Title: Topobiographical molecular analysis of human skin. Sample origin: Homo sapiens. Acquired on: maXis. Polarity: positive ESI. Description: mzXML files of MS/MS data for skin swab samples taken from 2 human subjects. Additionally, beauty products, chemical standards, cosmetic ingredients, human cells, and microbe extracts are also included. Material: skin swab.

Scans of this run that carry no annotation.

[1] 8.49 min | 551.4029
intense [over 30%]: m/z 551.404 548.928 548.423 540.413 540.915 539.911 542.388 173.153 295.223 549.427

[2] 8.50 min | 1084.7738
intense [over 30%]: m/z 1084.782
moderate [5 to 30%]: m/z 1081.827 1080.832 1079.816 231.196 349.247 283.083 111.113 341.819
faint [up to 5%]: m/z 191.180

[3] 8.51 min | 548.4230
intense [over 30%]: m/z 548.428 539.914 540.416 540.913 173.154
moderate [5 to 30%]: m/z 542.386 295.226 115.110 269.717 542.891

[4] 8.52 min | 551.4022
intense [over 30%]: m/z 551.405 548.424 540.413 548.926 549.422 173.153 542.390
moderate [5 to 30%]: m/z 539.913 269.719 540.916

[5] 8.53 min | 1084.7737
intense [over 30%]: m/z 1084.774
moderate [5 to 30%]: m/z 1079.819 1081.816 1082.864 1080.819 579.304 337.101 663.446 123.119 651.492

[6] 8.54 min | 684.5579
intense [over 30%]: m/z 684.558
moderate [5 to 30%]: m/z 667.527 117.095 365.132 652.484 253.290 133.085 291.216 178.117 401.212

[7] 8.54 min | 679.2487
intense [over 30%]: m/z 365.135 337.103
moderate [5 to 30%]: m/z 366.137 338.108 367.140 677.462
faint [up to 5%]: m/z 444.340 273.193 206.081 339.114

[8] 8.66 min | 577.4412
intense [over 30%]: m/z 577.447 337.102 569.434
moderate [5 to 30%]: m/z 365.133 568.937 173.151 261.111 298.734 338.103 387.335

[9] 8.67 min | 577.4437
intense [over 30%]: m/z 577.446 568.932
moderate [5 to 30%]: m/z 569.434 337.102 365.138 571.413 261.108 173.152 569.935 231.194

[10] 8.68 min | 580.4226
intense [over 30%]: m/z 580.426 577.945 577.446 569.435 578.448
moderate [5 to 30%]: m/z 568.938 570.433 569.931 571.404 117.091

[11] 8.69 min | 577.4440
intense [over 30%]: m/z 577.444 569.432 568.933
moderate [5 to 30%]: m/z 569.936 173.153 115.110 365.137 337.103 327.760 571.913

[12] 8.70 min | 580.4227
intense [over 30%]: m/z 577.444 580.426 577.949 568.930
moderate [5 to 30%]: m/z 569.435 578.450 173.153 571.402 337.105 115.111

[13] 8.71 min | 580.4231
intense [over 30%]: m/z 580.426 577.949 577.445 578.449
moderate [5 to 30%]: m/z 173.152 568.932 569.437 571.410 269.717 569.932

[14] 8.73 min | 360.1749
intense [over 30%]: m/z 163.075
moderate [5 to 30%]: m/z 105.033 164.077 106.036
faint [up to 5%]: m/z 125.128 308.196 123.042 295.230 305.206 165.086

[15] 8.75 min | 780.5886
intense [over 30%]: m/z 780.595 365.135
moderate [5 to 30%]: m/z 366.133 283.263 175.132 777.639 337.104 778.677 117.091 778.460

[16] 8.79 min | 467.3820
intense [over 30%]: m/z 467.385
moderate [5 to 30%]: m/z 465.369 421.356 124.078 163.073 302.291 121.028 240.154 427.377 119.087

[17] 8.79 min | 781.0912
intense [over 30%]: m/z 337.104 781.092 365.138 338.107 778.671 366.139
moderate [5 to 30%]: m/z 779.560 284.266 173.155 283.257

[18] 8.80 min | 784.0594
intense [over 30%]: m/z 337.102 365.136 781.087 338.106 781.602
moderate [5 to 30%]: m/z 784.062 780.590 782.087 115.112 366.135

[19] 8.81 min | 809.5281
intense [over 30%]: m/z 365.134
moderate [5 to 30%]: m/z 366.140 807.537 615.501 467.380 291.216
faint [up to 5%]: m/z 283.266 295.223 163.113 299.243

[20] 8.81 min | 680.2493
intense [over 30%]: m/z 365.134 337.104
moderate [5 to 30%]: m/z 366.137 338.107 367.137
faint [up to 5%]: m/z 119.083 678.439 677.492 261.108 439.199

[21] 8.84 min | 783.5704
intense [over 30%]: m/z 780.594 365.136 783.570 781.594 781.093 173.155 117.089
moderate [5 to 30%]: m/z 337.103 291.212 235.163

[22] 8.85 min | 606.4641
intense [over 30%]: m/z 606.465 365.134
moderate [5 to 30%]: m/z 597.956 173.154 598.459 598.962 366.134 115.110 267.158 604.442

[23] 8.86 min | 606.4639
intense [over 30%]: m/z 606.471
moderate [5 to 30%]: m/z 597.957 365.134 598.458 366.144 173.154 600.430 423.363 269.719 117.091

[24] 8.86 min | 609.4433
intense [over 30%]: m/z 423.362 609.447 424.366 606.967
moderate [5 to 30%]: m/z 607.470 606.466 598.459 597.956 598.959 577.475

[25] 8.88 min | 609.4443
intense [over 30%]: m/z 606.468 609.447 606.969 607.469 423.362 597.955 598.455
moderate [5 to 30%]: m/z 598.956 173.151 600.433

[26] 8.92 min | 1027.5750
intense [over 30%]: m/z 365.135
moderate [5 to 30%]: m/z 366.140 685.439 367.141
faint [up to 5%]: m/z 495.267 664.461 686.437 1027.568 663.452 685.518

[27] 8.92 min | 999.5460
intense [over 30%]: m/z 337.103
moderate [5 to 30%]: m/z 338.105 685.435 686.440 339.108
faint [up to 5%]: m/z 495.276 687.448 664.459 997.686 206.130

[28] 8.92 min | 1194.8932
intense [over 30%]: m/z 1194.904
moderate [5 to 30%]: m/z 1192.890 535.395 115.110 247.143 289.215 533.376 1191.832 686.421 205.195

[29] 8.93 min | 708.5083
intense [over 30%]: m/z 365.135
moderate [5 to 30%]: m/z 366.139 708.508 663.454 439.204 327.079 383.139 495.267 496.272 664.455

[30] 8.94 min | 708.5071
intense [over 30%]: m/z 365.136
moderate [5 to 30%]: m/z 366.136 708.510 663.455 367.138 439.200 383.141 384.141 440.206 664.455

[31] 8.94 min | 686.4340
intense [over 30%]: m/z 686.438 665.460
moderate [5 to 30%]: m/z 411.362 379.747 683.471 267.162 357.774 666.456 667.468 347.181

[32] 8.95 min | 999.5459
intense [over 30%]: m/z 337.104
moderate [5 to 30%]: m/z 338.107 685.434 686.446
faint [up to 5%]: m/z 339.111 999.545 496.265 551.319 664.450 687.436

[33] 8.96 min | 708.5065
intense [over 30%]: m/z 365.135 366.136
moderate [5 to 30%]: m/z 663.457 708.506 664.458 383.142 495.261 327.074 439.203 367.141

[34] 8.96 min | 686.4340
intense [over 30%]: m/z 686.441
moderate [5 to 30%]: m/z 666.457 247.170 391.218 683.495 365.134 145.112 157.121 293.214 272.700

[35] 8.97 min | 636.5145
intense [over 30%]: m/z 395.366 413.376 583.471
moderate [5 to 30%]: m/z 414.379 396.368 189.111 171.099 132.985 584.484 353.315

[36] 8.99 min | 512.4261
intense [over 30%]: m/z 211.130
moderate [5 to 30%]: m/z 212.135 193.121 177.090 509.542 147.119 261.115 499.232 497.781 99.043

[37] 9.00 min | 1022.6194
intense [over 30%]: m/z 365.135
moderate [5 to 30%]: m/z 495.262 663.451 383.139 664.450 685.437 439.209 105.033 366.137 551.325

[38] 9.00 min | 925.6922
intense [over 30%]: m/z 922.002
moderate [5 to 30%]: m/z 923.017 925.699 261.109 923.547 923.778 173.154 922.433 923.593 265.146

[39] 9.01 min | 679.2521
intense [over 30%]: m/z 365.135 337.103 663.451
moderate [5 to 30%]: m/z 366.138 664.455 383.138 338.106 327.076 439.201 495.263

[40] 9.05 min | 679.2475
intense [over 30%]: m/z 365.136 337.103
moderate [5 to 30%]: m/z 366.139 663.451 338.107
faint [up to 5%]: m/z 664.458 439.202 383.141 367.141 327.076

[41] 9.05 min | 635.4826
intense [over 30%]: m/z 635.485
moderate [5 to 30%]: m/z 117.089 633.465 337.102 283.267 211.093 626.971 627.479 633.425 365.133

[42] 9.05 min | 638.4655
intense [over 30%]: m/z 638.471 635.986 635.487 636.493 626.974
moderate [5 to 30%]: m/z 627.478 627.971 270.226 325.199 117.092

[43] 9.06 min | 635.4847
intense [over 30%]: m/z 635.488
moderate [5 to 30%]: m/z 626.974 115.110 627.980 174.155 337.098 117.090 633.467 627.485 231.203

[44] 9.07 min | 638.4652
intense [over 30%]: m/z 635.488 635.992 638.466 636.488
moderate [5 to 30%]: m/z 629.451 626.973 173.150 117.091 627.482 629.953

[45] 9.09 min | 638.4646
intense [over 30%]: m/z 638.468 635.490 635.990 636.490
moderate [5 to 30%]: m/z 626.974 173.154 627.474 629.457 117.090 365.132

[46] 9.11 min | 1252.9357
intense [over 30%]: m/z 1252.947
moderate [5 to 30%]: m/z 173.154 231.194 357.233 185.129 304.980 281.254 521.333 611.258 666.338

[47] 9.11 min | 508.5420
intense [over 30%]: m/z 508.546
moderate [5 to 30%]: m/z 366.138 365.135 209.110 337.107 102.094 201.859 337.080 135.005 271.261

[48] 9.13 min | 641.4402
intense [over 30%]: m/z 638.468 637.967 638.969
moderate [5 to 30%]: m/z 639.469 173.152 629.957 214.154 639.932 272.195
faint [up to 5%]: m/z 369.262

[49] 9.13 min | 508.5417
intense [over 30%]: m/z 508.547
moderate [5 to 30%]: m/z 365.136 506.443 233.087 239.139 287.321 393.937 206.156 189.165 284.296

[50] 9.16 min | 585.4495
intense [over 30%]: m/z 411.360
moderate [5 to 30%]: m/z 412.360 397.347 214.157 134.087 582.452 185.131 135.118 163.078 272.700

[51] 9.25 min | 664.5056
intense [over 30%]: m/z 664.508
moderate [5 to 30%]: m/z 655.991 365.135 661.470 173.152 141.111 658.156 325.189 353.078 658.978

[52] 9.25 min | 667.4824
intense [over 30%]: m/z 667.490 664.508 665.006 665.515 365.136 173.153
moderate [5 to 30%]: m/z 655.992 656.487 665.807 325.196

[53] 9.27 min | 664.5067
intense [over 30%]: m/z 664.510
moderate [5 to 30%]: m/z 655.994 173.154 656.501 365.138 656.999 115.111 662.517 214.156 231.196

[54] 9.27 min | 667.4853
intense [over 30%]: m/z 667.490 665.010 664.511 665.514
moderate [5 to 30%]: m/z 173.152 656.498 117.090 655.997 353.072 356.777

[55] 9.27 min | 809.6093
intense [over 30%]: m/z 809.614 283.265 365.135
moderate [5 to 30%]: m/z 115.110 365.181 173.154 366.136 806.688 807.533 806.584

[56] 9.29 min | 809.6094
intense [over 30%]: m/z 809.617 365.135
moderate [5 to 30%]: m/z 283.260 366.134 173.153 337.103 117.089 808.080 115.110 801.590

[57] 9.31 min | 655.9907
intense [over 30%]: m/z 655.996 173.153 338.107 337.104 401.230 339.111 231.195 653.524 269.717
moderate [5 to 30%]: m/z 233.174

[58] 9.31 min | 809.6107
intense [over 30%]: m/z 809.612 283.262 365.134 115.112
moderate [5 to 30%]: m/z 117.092 173.152 284.266 231.193 337.104 366.137

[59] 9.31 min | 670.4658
intense [over 30%]: m/z 667.489 666.986 667.992
moderate [5 to 30%]: m/z 670.467 668.493 173.152 115.112 668.949 365.131 243.174

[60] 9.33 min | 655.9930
intense [over 30%]: m/z 655.996 338.109 337.103 173.153
moderate [5 to 30%]: m/z 298.740 241.200 443.842 309.281 231.194 299.243
